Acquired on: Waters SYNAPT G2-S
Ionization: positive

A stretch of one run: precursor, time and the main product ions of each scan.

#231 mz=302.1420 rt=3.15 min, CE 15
strong (>30%): 120.0730 127.0385 162.0944 167.0370 177.0252 189.0374 197.1288 199.0843 200.1208 203.0698 217.0200 232.1283 241.0783 257.1430 268.1383 284.1495 286.9576 290.1073

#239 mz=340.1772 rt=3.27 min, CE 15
strong (>30%): 137.1163 137.9648 145.0667 160.9916 167.1196 169.2166 171.1180 180.0984 204.1797 213.1067 225.1116 225.1303 227.0077 232.1736 235.1136 244.0322 298.1454 303.0925

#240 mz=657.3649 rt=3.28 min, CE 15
strong (>30%): 657.3655
weak (<5%): 163.0441 182.0610 203.1009 229.0341 230.1149 232.0205 250.0450 264.8227 364.8404 389.1155 405.7394 411.8424 459.1779 475.5105 578.2693 589.9384 640.1696

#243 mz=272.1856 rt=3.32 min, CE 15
strong (>30%): 105.0313 115.0538 125.0230 128.0645 140.0054 147.9965 149.9646 162.0516 168.8798 173.9301 177.1338 184.0650 189.9709 191.9819 212.9376 213.1086 234.0810 265.8813

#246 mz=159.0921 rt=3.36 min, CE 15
strong (>30%): 106.0651 116.0609 117.0592 117.0663 118.0628 129.0691 131.0601 131.0736 131.0845 133.0876 133.1052 134.0993 146.0984

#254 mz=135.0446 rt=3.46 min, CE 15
strong (>30%): 105.0681 115.0555 135.0463

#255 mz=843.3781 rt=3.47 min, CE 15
strong (>30%): 265.9805 291.0805 293.1418 403.8592 408.7738 436.9937 526.9919 542.6089 595.9836 608.1945 652.5858 745.0699 753.3044 760.0767 788.0285 796.4280 826.7449 836.9005

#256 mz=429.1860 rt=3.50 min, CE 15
strong (>30%): 107.0509 109.1048 138.0915 177.1296 235.1706 255.7938 350.0045
medium (5-30%): 109.9800 131.0742 157.8981 159.1194 161.1304 178.1283 199.1493 200.0725 265.0053 289.9108 306.9217

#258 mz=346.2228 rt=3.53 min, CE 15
strong (>30%): 119.0851 142.9820 157.9677 173.0944 175.1110 182.0956 185.1203 199.0043 199.9921 225.8515 228.0796 233.9889 249.8351 274.1673 302.1282 318.9217 330.1656 346.2200

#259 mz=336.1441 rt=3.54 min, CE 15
strong (>30%): 104.0492 117.0559 143.0189 152.0621 165.0575 168.0415 168.0745 186.0351 195.0284 206.1039 212.0940 217.8620 249.1393 268.1420 277.1540 290.1851 293.1602 327.7630

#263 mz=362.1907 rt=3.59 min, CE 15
strong (>30%): 131.0887 170.8331 189.8707 210.0247 213.1362 221.0867 223.0943 238.9317 238.9528 241.0249 244.0988 274.0253 283.0364 286.8190 308.0922 333.0471 362.1914
medium (5-30%): 243.1025

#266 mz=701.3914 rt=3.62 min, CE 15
strong (>30%): 142.9690 170.0605 268.0780 333.1308 337.9909 338.1317 340.7732 353.7946 388.9940 434.9861 438.0019 459.1261 490.9098 575.0008 604.9197 637.3785 656.4673 701.3956
